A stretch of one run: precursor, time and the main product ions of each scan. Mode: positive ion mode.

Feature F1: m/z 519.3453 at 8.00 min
mz            height (%)
===========================
459.324       100
460.327       27
519.344       27

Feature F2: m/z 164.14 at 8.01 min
mz            height (%)
===========================
72.938        19
90.948        6
113.964       70
131.975       16
164.144       100

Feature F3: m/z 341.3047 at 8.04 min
mz            height (%)
===========================
55.055        9
57.034        30
57.071        100
67.055        15
69.070        19
71.086        77
81.070        23
83.086        17
85.102        46
89.060        6
95.086        31
97.101        14
109.101       18
111.117       5
123.117       7
341.303       10

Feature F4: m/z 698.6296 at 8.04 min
mz            height (%)
===========================
57.071        14
60.045        100
67.055        20
69.070        22
71.086        12
79.055        11
81.070        41
83.086        20
91.054        11
93.070        16
95.086        45
97.101        16
107.086       13
109.101       24
119.086       17
121.101       15
123.117       11
133.101       15
135.117       11
262.253       60
280.263       34
298.274       12

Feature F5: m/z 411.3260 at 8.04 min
mz            height (%)
===========================
55.055        8
57.071        19
69.070        100
81.070        16
83.086        26
95.086        19
97.102        6
107.086       7
109.101       25
121.101       7
123.117       10
135.080       12
135.117       6
149.132       5
191.106       5
201.127       5
227.143       5
269.189       6
285.185       6
287.200       7
353.284       6
411.322       13

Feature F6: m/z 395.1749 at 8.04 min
mz            height (%)
===========================
57.071        5
69.071        10
81.071        4
95.087        5
98.098        100
99.101        5
182.155       18
311.120       55
312.123       7

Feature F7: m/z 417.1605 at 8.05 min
mz            height (%)
===========================
57.071        2
69.071        4
71.087        1
81.071        5
83.087        2
93.071        2
95.087        6
97.066        2
98.098        24
107.087       3
109.102       4
121.102       3
123.118       2
133.102       1
147.118       1
151.077       3
159.118       1
182.155       11
236.012       3
239.146       1
336.172       1
417.160       100

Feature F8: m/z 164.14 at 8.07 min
mz            height (%)
===========================
72.938        12
90.948        4
113.964       47
131.975       12
164.144       100

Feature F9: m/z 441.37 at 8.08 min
mz            height (%)
===========================
69.071        41
81.071        64
83.086        24
93.071        34
95.086        100
105.071       22
107.086       55
109.102       85
119.086       36
121.102       74
123.117       48
133.102       34
135.117       54
137.133       25
147.117       33
149.133       41
161.133       32
163.149       22
175.149       23
189.165       25
191.180       24
203.180       34

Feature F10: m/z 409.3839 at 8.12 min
mz            height (%)
===========================
69.071        27
81.070        60
83.086        18
93.070        13
95.086        100
107.086       30
109.102       77
119.086       15
121.101       38
123.117       37
133.101       19
135.117       31
137.133       55
147.117       17
149.133       30
161.133       16
163.148       21
175.148       12
189.164       19
191.179       18
203.179       14
229.195       25

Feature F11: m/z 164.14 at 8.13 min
mz            height (%)
===========================
72.938        11
90.948        4
113.964       42
122.072       2
131.974       10
164.143       100

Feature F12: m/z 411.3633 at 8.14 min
mz            height (%)
===========================
55.055        26
57.071        22
69.071        58
71.086        14
81.070        37
83.086        100
95.086        44
97.102        22
107.086       21
109.102       36
119.086       12
121.101       21
123.117       17
133.101       17
135.117       19
147.117       18
149.133       16
159.117       17
161.132       16
163.148       24
187.149       14
393.352       14

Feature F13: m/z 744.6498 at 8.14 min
mz            height (%)
===========================
57.071        11
60.045        78
67.055        10
69.071        14
71.086        11
72.045        11
74.061        100
81.070        20
83.086        15
89.060        11
95.086        21
97.102        11
107.086       12
109.102       12
119.086       10
121.101       12
133.101       9
280.264       22
298.274       17
708.630       19
726.640       9
744.651       12

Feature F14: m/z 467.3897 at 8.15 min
mz            height (%)
===========================
57.071        27
64.059        24
67.055        27
69.070        22
71.086        22
81.070        69
83.086        15
89.060        15
95.086        100
105.070       16
107.086       34
109.101       77
119.086       20
121.101       29
123.117       31
133.101       23
135.117       25
137.132       63
147.117       17
149.132       15
161.132       17
189.164       17

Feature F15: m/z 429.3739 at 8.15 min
mz            height (%)
===========================
55.055        19
57.071        37
63.909        39
69.071        47
71.086        22
81.070        40
83.086        76
95.086        45
97.102        18
107.086       21
109.102       29
119.086       16
121.101       18
123.117       16
135.117       20
147.117       16
149.133       14
163.112       13
165.091       100
177.090       15
205.122       16
311.294       78

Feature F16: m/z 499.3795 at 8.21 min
mz            height (%)
===========================
64.072        19
95.086        30
107.086       18
109.102       18
119.086       13
121.102       18
123.117       10
133.102       17
135.117       19
149.133       15
159.117       11
161.133       17
175.149       100
187.149       10
189.165       14
215.144       12
299.237       11
327.269       12
403.337       17
421.348       99
422.351       24
439.359       14

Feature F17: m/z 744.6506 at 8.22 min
mz            height (%)
===========================
57.071        11
60.045        75
67.055        11
69.071        14
72.045        10
74.061        100
81.070        21
83.086        12
93.070        10
95.086        24
97.102        10
107.086       11
109.102       13
119.086       10
121.102       11
133.101       10
135.117       10
280.264       18
298.274       13
349.198       12
708.628       14
709.632       14

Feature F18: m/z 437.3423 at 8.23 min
mz            height (%)
===========================
64.022        12
69.071        12
81.070        13
89.060        13
95.086        34
107.086       18
109.102       22
121.101       21
123.117       16
133.101       20
135.117       14
147.117       16
159.117       23
173.133       26
185.132       18
187.148       11
191.143       30
191.179       12
213.128       37
259.206       12
419.331       49
437.342       100

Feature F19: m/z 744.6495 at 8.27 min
mz            height (%)
===========================
57.070        9
60.045        75
67.055        8
69.070        13
71.086        8
74.061        100
81.070        18
83.086        22
93.070        9
95.086        22
97.101        9
107.086       11
109.101       12
121.101       10
135.117       7
280.263       15
282.279       12
298.273       11
328.285       8
708.629       21
726.638       10
744.651       13

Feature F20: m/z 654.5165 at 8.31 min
mz            height (%)
===========================
89.060        15
133.086       4
311.295       100
312.298       13

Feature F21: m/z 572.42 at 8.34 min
mz            height (%)
===========================
81.071        1
89.060        1
95.086        1
287.147       4
572.423       100

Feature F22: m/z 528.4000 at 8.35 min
mz            height (%)
===========================
89.060        1
243.120       2
528.396       100

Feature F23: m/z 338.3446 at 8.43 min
mz            height (%)
===========================
55.055        32
57.071        67
67.055        21
69.071        92
71.087        48
81.071        48
83.087        100
85.102        25
93.071        20
95.087        52
97.066        23
97.102        80
100.077       31
107.087       22
109.102       35
111.081       22
111.118       37
114.093       28
121.102       30
125.097       15
135.118       32
149.134       22

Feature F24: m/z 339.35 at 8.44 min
mz            height (%)
===========================
55.055        33
57.071        84
63.941        20
67.056        22
69.071        100
71.087        46
81.071        57
83.087        97
85.103        27
93.071        19
95.087        54
97.066        21
97.103        81
100.077       22
107.087       23
109.103       35
111.082       19
111.118       31
114.093       22
121.103       37
135.118       33
149.134       24

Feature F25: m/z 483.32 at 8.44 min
mz            height (%)
===========================
57.071        9
63.982        27
63.986        7
69.071        9
81.071        10
83.087        9
89.061        45
93.071        6
95.087        12
105.071       4
107.087       9
109.027       11
109.103       11
121.103       9
133.087       18
133.103       7
135.118       8
159.010       100

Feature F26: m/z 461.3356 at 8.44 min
mz            height (%)
===========================
55.019        7
57.071        32
63.970        8
69.071        5
71.087        30
73.030        26
77.007        8
85.103        20
87.045        16
105.002       55
119.018       100
311.298       26
312.302       4

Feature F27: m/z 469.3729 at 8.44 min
mz            height (%)
===========================
57.071        34
69.071        37
81.071        41
83.087        29
89.061        32
95.087        75
107.087       29
109.103       57
119.087       36
121.103       44
133.103       37
135.118       34
147.118       30
175.150       68
177.166       33
187.150       29
189.166       100
201.166       77
203.182       72
215.182       38
243.214       31
283.245       45

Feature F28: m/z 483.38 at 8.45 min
mz            height (%)
===========================
55.055        1
57.071        1
69.071        1
71.087        1
81.071        2
83.087        1
89.061        7
95.087        3
97.102        1
107.087       1
109.027       1
109.066       1
109.102       2
119.087       1
123.118       1
133.087       2
133.103       1
135.118       1
159.010       14
189.167       1
191.181       1
483.375       100

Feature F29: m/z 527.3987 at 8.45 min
mz            height (%)
===========================
57.071        1
81.071        1
89.061        10
95.087        1
133.087       4
243.123       1
527.397       100

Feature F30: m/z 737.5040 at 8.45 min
mz            height (%)
===========================
69.071        4
81.071        11
93.071        5
95.087        11
107.087       7
109.103       7
121.102       6
133.027       49
133.102       5
135.118       4
147.118       4
149.134       5
159.118       5
276.136       66
277.142       9
413.197       13
429.190       5
441.192       4
709.499       6
719.492       34
720.496       9
737.499       100

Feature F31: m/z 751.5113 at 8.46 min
mz            height (%)
===========================
64.033        6
134.034       5
147.041       81
290.148       100
291.152       10
733.499       11
751.510       42

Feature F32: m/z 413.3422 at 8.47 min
mz            height (%)
===========================
57.070        37
63.938        34
69.070        44
71.086        44
81.070        99
83.086        37
85.102        25
93.070        25
95.086        84
97.101        38
107.086       32
109.101       46
121.101       33
123.117       25
135.117       68
137.059       100
149.132       31
163.148       28
173.096       31
191.106       24
261.257       33
289.252       25

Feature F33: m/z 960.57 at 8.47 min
mz            height (%)
===========================
69.034        6
73.030        8
81.071        10
85.029        12
91.040        12
93.071        6
95.087        6
97.029        11
107.086       6
127.040       6
243.085       6
347.097       20
365.106       8
405.139       35
519.297       58
520.299       23
681.350       100
682.353       65
683.356       13
797.520       14
798.530       11
960.581       22

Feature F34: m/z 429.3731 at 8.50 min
mz            height (%)
===========================
55.055        13
57.071        35
69.071        29
71.086        31
81.071        27
83.086        28
85.102        16
93.070        13
95.086        45
97.102        12
107.086       16
109.102       32
121.102       17
123.117       15
135.117       17
149.096       17
163.112       19
165.091       100
175.112       15
177.091       16
205.122       13
311.295       63

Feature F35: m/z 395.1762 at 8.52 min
mz            height (%)
===========================
57.071        4
63.892        4
81.071        5
95.087        4
98.098        100
127.040       4
182.155       15
311.120       53
312.122       7

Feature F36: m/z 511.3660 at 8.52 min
mz            height (%)
===========================
57.071        5
64.083        4
64.086        8
67.055        1
69.071        2
71.087        1
81.071        3
83.087        1
85.102        1
89.061        20
95.087        5
97.102        1
107.087       1
109.103       2
115.076       1
119.087       1
123.118       1
133.087       5
133.103       1
135.118       1
175.035       1
511.365       100

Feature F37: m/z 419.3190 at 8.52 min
mz            height (%)
===========================
57.071        73
69.071        8
71.087        100
81.071        5
85.102        51
95.087        5
107.087       8
137.061       46
149.024       55
153.056       15

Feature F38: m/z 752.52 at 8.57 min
mz            height (%)
===========================
81.070        6
95.086        4
134.034       6
147.042       83
148.045       7
290.149       100
291.153       32
305.173       4
427.210       12
443.206       5
455.205       4
733.502       20
734.503       18
735.509       4
752.515       66

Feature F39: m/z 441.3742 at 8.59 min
mz            height (%)
===========================
64.073        33
69.071        48
81.071        49
83.086        28
93.071        23
95.086        100
107.086       40
109.102       94
111.118       29
119.086       19
121.102       57
123.117       37
133.102       28
135.117       46
137.133       28
147.117       20
149.133       35
161.133       23
163.149       22
175.148       22
177.164       18
189.164       19

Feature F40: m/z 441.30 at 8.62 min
mz            height (%)
===========================
69.071        46
81.071        63
83.086        36
93.070        28
95.086        100
97.102        19
107.086       53
109.102       90
111.117       23
119.086       33
121.102       57
123.117       40
133.102       28
135.117       48
137.133       23
147.117       24
149.133       27
159.117       18
161.133       25
163.149       22
175.148       20
244.147       47

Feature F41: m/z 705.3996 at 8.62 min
mz            height (%)
===========================
129.052       10
277.069       16
417.226       100
418.229       15
565.243       25
566.245       5
705.399       60

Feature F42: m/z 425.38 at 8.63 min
mz            height (%)
===========================
55.055        28
57.071        30
69.071        57
71.086        17
81.071        48
83.086        100
95.086        71
97.102        21
107.086       32
109.102       54
119.086       19
121.102       39
123.117       28
133.102       26
135.117       36
137.133       16
147.117       20
149.133       53
161.133       18
163.149       72
175.149       21
191.180       32

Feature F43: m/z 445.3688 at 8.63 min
mz            height (%)
===========================
55.055        22
57.071        78
69.071        57
71.086        61
81.070        29
83.086        44
85.102        29
95.086        31
97.102        32
109.102       26
123.117       16
137.060       100
139.076       25
151.076       40
165.091       41
175.112       22
177.091       18
189.127       17
193.123       18
207.138       17
399.363       17
417.374       35

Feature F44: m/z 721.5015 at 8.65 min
mz            height (%)
===========================
64.015        7
133.026       79
276.133       100
277.136       10
468.356       8
703.491       9
721.499       32

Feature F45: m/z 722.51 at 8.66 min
mz            height (%)
===========================
120.018       5
133.026       88
134.029       8
276.133       100
277.136       21
468.356       6
703.488       6
704.493       7
722.507       26

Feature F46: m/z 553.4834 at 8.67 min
mz            height (%)
===========================
55.055        30
57.071        37
64.059        20
67.055        59
69.071        71
71.087        25
81.071        99
83.087        69
93.071        32
95.087        100
97.066        16
97.102        62
107.087       34
109.102       59
111.118       25
121.102       57
123.118       28
133.102       17
135.118       42
147.118       19
149.134       35
163.149       21

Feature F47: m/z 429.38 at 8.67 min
mz            height (%)
===========================
57.071        69
69.071        74
71.087        72
81.071        91
83.087        49
85.102        56
93.071        27
95.087        100
97.102        50
107.087       42
109.102       56
111.118       30
121.102       38
123.118       34
135.118       52
137.061       50
149.097       27
149.134       26
165.092       43
175.114       54
311.297       60
411.366       35

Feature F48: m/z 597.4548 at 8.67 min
mz            height (%)
===========================
57.071        14
67.055        3
69.071        8
71.087        18
81.071        9
83.086        7
85.102        10
87.045        3
89.061        51
93.071        3
95.087        10
97.102        7
107.087       3
121.066       8
123.118       2
133.087       14
135.118       3
147.118       3
149.133       2
203.055       7
317.210       3
597.456       100

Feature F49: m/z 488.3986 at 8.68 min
mz            height (%)
===========================
57.071        100
67.056        8
109.102       19
127.113       75
128.116       5
164.085       5
165.092       16
327.255       17

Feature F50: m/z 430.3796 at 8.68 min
mz            height (%)
===========================
57.071        71
69.071        83
71.087        80
81.071        72
83.087        49
85.102        45
95.087        100
97.102        46
107.087       41
109.102       58
111.118       36
121.102       40
123.118       31
133.102       28
135.118       33
147.118       37
149.097       37
159.118       37
165.092       28
175.113       75
311.297       61
411.365       47

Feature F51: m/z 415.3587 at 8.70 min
mz            height (%)
===========================
67.055        11
69.071        20
81.071        27
83.086        13
93.071        12
95.086        78
97.102        8
107.086       31
109.102       100
111.117       11
121.102       29
123.081       7
123.117       25
135.117       19
137.133       9
149.133       21
151.076       9
161.133       7
163.149       18
177.164       9
191.180       10
205.196       9

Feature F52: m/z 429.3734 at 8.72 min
mz            height (%)
===========================
55.055        29
57.071        49
69.071        76
71.086        40
73.048        18
81.071        60
83.086        100
85.102        27
91.058        20
95.086        59
97.102        35
109.102       38
111.117       18
121.101       19
123.117       23
147.117       19
159.117       21
165.091       29
175.112       30
311.295       42
411.363       27
429.374       26

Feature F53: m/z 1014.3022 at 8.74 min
mz            height (%)
===========================
73.047        65
91.058        100
149.045       11
167.055       29
223.063       12
225.043       22
237.079       72
238.080       23
239.073       8
239.098       8
281.050       6
285.009       60
286.010       21
287.007       13
299.061       50
300.062       20
301.059       11
355.069       15
356.070       8
359.028       35
360.029       19
361.026       14

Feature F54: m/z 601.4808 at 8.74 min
mz            height (%)
===========================
57.071        2
69.070        5
81.071        15
89.060        26
93.070        9
95.086        11
105.070       3
107.086       8
109.101       11
119.086       4
121.102       8
123.117       4
133.086       4
133.101       3
135.117       9
147.117       8
149.133       3
161.133       3
173.133       3
187.147       2
421.340       2
601.475       100

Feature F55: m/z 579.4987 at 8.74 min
mz            height (%)
===========================
55.055        28
57.071        21
67.055        56
69.070        70
79.055        15
81.070        98
83.086        64
93.070        30
95.086        100
97.101        59
107.086       34
109.101       60
111.117       17
119.086       18
121.101       46
123.117       26
133.101       23
135.117       31
147.117       21
149.132       27
161.132       16
163.148       16

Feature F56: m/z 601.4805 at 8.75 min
mz            height (%)
===========================
67.055        5
69.070        5
79.055        4
81.070        23
83.086        5
89.060        3
93.070        6
95.086        16
105.070       5
107.086       13
109.101       20
119.086       4
121.101       11
123.117       4
133.086       4
135.117       5
147.117       7
149.132       6
175.149       5
535.376       14
557.360       4
601.478       100

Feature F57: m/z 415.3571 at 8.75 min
mz            height (%)
===========================
57.071        10
69.070        5
71.086        7
81.070        4
83.086        5
95.086        6
135.080       4
151.075       100
152.078       7
165.091       4
177.091       23
191.106       32
205.122       13

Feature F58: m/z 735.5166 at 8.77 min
mz            height (%)
===========================
134.034       4
147.041       78
290.149       100
291.152       11
468.356       6
717.504       5
735.515       20

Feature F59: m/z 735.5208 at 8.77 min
mz            height (%)
===========================
134.034       4
147.042       98
148.045       10
290.150       100
291.153       24
468.359       5
735.519       12

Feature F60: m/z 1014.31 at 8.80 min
mz            height (%)
===========================
73.048        73
91.058        100
149.046       14
167.056       30
223.064       14
225.044       24
237.080       80
238.081       23
239.074       8
239.100       8
285.010       63
286.011       25
287.009       13
299.063       57
300.063       19
301.061       13
342.997       6
355.071       18
356.071       9
359.030       42
360.030       19
361.028       14

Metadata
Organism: Euphorbiaceae
Mass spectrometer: Q-Exactive Plus
Preparation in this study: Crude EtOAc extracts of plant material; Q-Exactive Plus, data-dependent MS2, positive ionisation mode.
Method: Q-Exactive Plus, ddMS2, positive mode
Extract: ethyl acetate
Setting: New Caledonia
Material: plant crude extract
Study: New Caledonian Euphorbiaceae part1
